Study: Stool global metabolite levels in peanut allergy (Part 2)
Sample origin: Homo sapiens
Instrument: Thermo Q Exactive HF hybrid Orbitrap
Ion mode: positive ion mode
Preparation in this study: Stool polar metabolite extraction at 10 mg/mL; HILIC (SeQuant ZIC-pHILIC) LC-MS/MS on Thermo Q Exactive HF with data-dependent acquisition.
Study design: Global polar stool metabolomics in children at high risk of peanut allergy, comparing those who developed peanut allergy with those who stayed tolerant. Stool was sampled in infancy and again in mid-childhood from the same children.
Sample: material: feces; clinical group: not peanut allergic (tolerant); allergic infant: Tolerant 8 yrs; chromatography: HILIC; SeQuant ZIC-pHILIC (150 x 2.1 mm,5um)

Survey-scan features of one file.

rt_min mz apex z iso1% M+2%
7.97 265.1535 4.9e5 - - -
7.97 174.1130 4.0e5 - - -
7.97 200.0919 3.3e5 - - -
7.97 337.1959 2.1e5 - - -
7.97 293.1698 2.1e5 - - -
7.97 218.1217 1.3e5 - - -
7.97 418.2188 1.3e5 - - -
8.00 175.1081 8.9e5 - - -
8.00 167.0565 8.4e5 - - -
8.00 132.0864 7.8e5 - - -
8.00 196.0976 7.7e5 - - -
8.00 86.1114 7.3e5 - - -
8.00 132.1178 6.5e5 - - -
8.00 320.1832 6.0e5 - - -
8.00 321.1042 5.5e5 - - -
8.00 569.2782 4.6e5 - - -
8.00 130.1130 4.2e5 - - -
8.00 148.0607 3.7e5 - - -
8.00 271.1302 3.6e5 - - -
8.00 303.1566 3.4e5 - - -
8.00 87.0942 2.8e5 - - -
8.00 264.1336 1.4e5 - - -
8.02 320.1803 6.3e5 - - -
8.02 131.7703 4.2e5 - - -
8.02 263.1977 3.7e5 - - -
8.02 265.1557 3.6e5 - - -
8.02 240.0974 3.1e5 - - -
8.02 209.1294 3.0e5 - - -
8.02 397.1967 2.9e5 - - -
8.02 569.2720 2.7e5 - - -
8.02 454.2176 2.6e5 - - -
8.02 422.2748 2.2e5 - - -
8.05 86.1118 6.2e5 - - -
8.05 132.4622 4.2e5 - - -
8.05 132.4352 3.8e5 - - -
8.05 323.1220 3.8e5 - - -
8.05 280.1380 3.4e5 - - -
8.05 135.1098 3.2e5 - - -
8.05 138.1159 2.8e5 - - -
8.05 107.8725 2.2e5 - - -
8.05 308.1261 2.2e5 - - -
8.05 292.1391 2.0e5 - - -
8.05 211.0693 1.4e5 - - -
8.05 400.1829 1.3e5 - - -
8.08 167.0570 7.8e5 - - -
8.08 209.1280 5.0e5 - - -
8.08 266.1018 3.8e5 - - -
8.08 263.1951 3.0e5 - - -
8.08 190.1082 2.8e5 - - -
8.08 290.1707 2.3e5 - - -
8.10 323.1253 6.1e5 - - -
8.10 409.2109 5.8e5 1 17 -
8.10 92.1108 5.6e5 - - -
8.10 232.1727 5.2e5 - - -
8.10 86.0831 4.2e5 - - -
8.10 139.0179 4.0e5 - - -
8.10 254.1126 3.7e5 - - -
8.10 403.1967 3.2e5 - - -
8.10 81.0453 2.9e5 - - -
8.10 212.1128 2.7e5 - - -
8.13 409.2063 8.2e5 1 12 -
8.13 232.1171 6.9e5 - - -
8.13 170.0814 6.3e5 - - -
8.13 114.0918 5.0e5 - - -
8.13 132.0823 4.2e5 - - -
8.13 222.0761 3.4e5 - - -
8.13 272.0868 3.3e5 - - -
8.13 132.4352 3.2e5 - - -
8.13 197.0922 3.1e5 - - -
8.13 308.1224 2.9e5 - - -
8.13 260.1022 2.7e5 - - -
8.16 319.1386 3.7e5 - - -
8.16 149.6228 3.7e5 - - -
8.16 150.4958 3.0e5 - - -
8.16 203.1026 2.7e5 - - -
8.16 214.0907 2.5e5 - - -
8.16 363.2109 2.4e5 - - -
8.16 243.0972 2.4e5 - - -
8.16 117.7824 1.5e5 - - -
8.16 118.3920 1.3e5 - - -
8.18 189.1232 7.7e5 - - -
8.18 132.0478 4.9e5 - - -
8.18 239.1490 4.5e5 - - -
8.18 138.0489 3.7e5 - - -
8.18 278.1149 3.1e5 - - -
8.18 333.1127 3.0e5 - - -
8.18 269.1122 2.7e5 - - -
8.18 255.1350 2.5e5 - - -
8.18 144.9826 2.4e5 - - -
8.18 183.0743 2.4e5 - - -
8.18 134.0313 2.4e5 - - -
8.18 118.0406 1.6e5 - - -
8.21 232.1191 7.9e5 - - -
8.21 300.1541 3.9e5 - - -
8.21 149.9922 3.6e5 - - -
8.21 245.1123 3.2e5 - - -
8.21 135.1020 3.1e5 - - -
8.21 119.0836 3.1e5 - - -
8.21 192.1233 2.8e5 - - -
8.21 350.1812 2.7e5 - - -
8.21 212.1386 2.4e5 - - -
8.21 295.1640 1.8e5 - - -
8.21 114.0556 1.6e5 - - -
8.23 189.1238 6.9e5 - - -
8.23 258.0960 3.6e5 - - -
8.23 254.1486 2.8e5 - - -
8.23 224.1285 2.7e5 - - -
8.23 300.1567 2.6e5 - - -
8.23 144.0661 2.6e5 - - -
8.23 129.0662 2.5e5 - - -
8.23 74.0242 2.4e5 - - -
8.23 150.4618 2.2e5 - - -
8.23 314.1235 2.1e5 - - -
8.23 310.1413 2.1e5 - - -
8.23 269.1143 2.1e5 - - -
8.23 133.0594 2.0e5 - - -
8.23 96.2150 1.4e5 - - -
8.26 151.0557 8.4e5 - - -
8.26 171.1133 4.8e5 - - -
8.26 147.0769 4.5e5 - - -
8.26 427.1628 4.0e5 - - -
8.26 409.1896 3.9e5 - - -
8.26 144.0812 3.3e5 - - -
8.26 278.1120 3.1e5 - - -
8.26 149.6568 2.9e5 - - -
8.26 174.1239 2.8e5 - - -
8.26 226.0161 2.6e5 - - -
8.26 217.1552 2.4e5 - - -
8.26 299.1584 2.2e5 - - -
8.26 237.1232 2.2e5 - - -
8.26 260.1142 2.0e5 - - -
8.26 363.2146 1.8e5 - - -
8.26 284.1333 1.7e5 - - -
8.26 118.0723 1.7e5 - - -
8.29 255.1463 6.2e5 - - -
8.29 222.1345 5.9e5 - - -
8.29 285.1544 5.6e5 - - -
8.29 285.1431 5.5e5 - - -
8.29 218.1126 4.3e5 - - -
8.29 150.1250 4.1e5 - - -
8.29 295.1272 4.0e5 - - -
8.29 87.0270 4.0e5 - - -
8.29 202.1075 3.7e5 - - -
8.29 288.1214 3.6e5 - - -
8.29 138.0490 3.4e5 - - -
8.29 239.1513 2.9e5 - - -
8.29 362.1366 2.9e5 - - -
8.29 118.0660 2.8e5 - - -
8.29 228.0987 2.6e5 - - -
8.29 344.1822 2.5e5 - - -
8.29 250.1274 2.3e5 - - -
8.29 150.0358 2.2e5 - - -
8.29 286.1389 2.2e5 - - -
8.29 183.0752 2.0e5 - - -
8.29 359.2401 2.0e5 - - -
8.29 188.1283 2.0e5 - - -
8.29 231.1351 1.9e5 - - -
8.29 241.1181 1.7e5 - - -
8.32 218.1144 5.8e5 - - -
8.32 285.1570 5.5e5 - - -
8.32 146.0604 5.4e5 - - -
8.32 222.1325 5.4e5 - - -
8.32 205.1499 4.9e5 - - -
8.32 409.1845 4.5e5 - - -
8.32 254.1511 3.4e5 - - -
8.32 256.0995 3.3e5 - - -
8.32 201.0878 3.1e5 - - -
8.32 211.1071 3.1e5 - - -
8.32 212.1403 2.8e5 - - -
8.32 206.0946 2.8e5 - - -
8.32 258.0987 2.5e5 - - -
8.32 366.1655 2.4e5 - - -
8.32 312.1227 2.3e5 - - -
8.32 214.1193 2.3e5 - - -
8.32 185.0636 2.2e5 - - -
8.32 224.1293 1.5e5 - - -
8.34 159.0920 6.0e5 - - -
8.34 255.1438 5.2e5 - - -
8.34 295.1304 3.7e5 - - -
8.34 196.0711 3.4e5 - - -
8.34 150.4964 3.2e5 - - -
8.34 217.1557 3.2e5 - - -
8.34 201.0869 2.9e5 - - -
8.34 297.1461 2.5e5 - - -
8.34 102.0379 2.4e5 - - -
8.34 227.0795 2.3e5 - - -
8.34 258.1156 1.7e5 - - -
8.34 214.1183 1.6e5 - - -
8.34 248.1488 1.6e5 - - -
8.34 302.1414 1.3e5 - - -
8.37 234.1346 6.3e5 - - -
8.37 248.1141 4.1e5 - - -
8.37 195.1131 3.0e5 - - -
8.37 288.1246 2.7e5 - - -
8.37 208.1189 2.4e5 - - -
8.37 238.0811 2.2e5 - - -
8.37 285.1097 1.9e5 - - -
8.37 268.1650 1.7e5 - - -
8.37 241.1176 1.6e5 - - -
8.37 132.0817 1.5e5 - - -
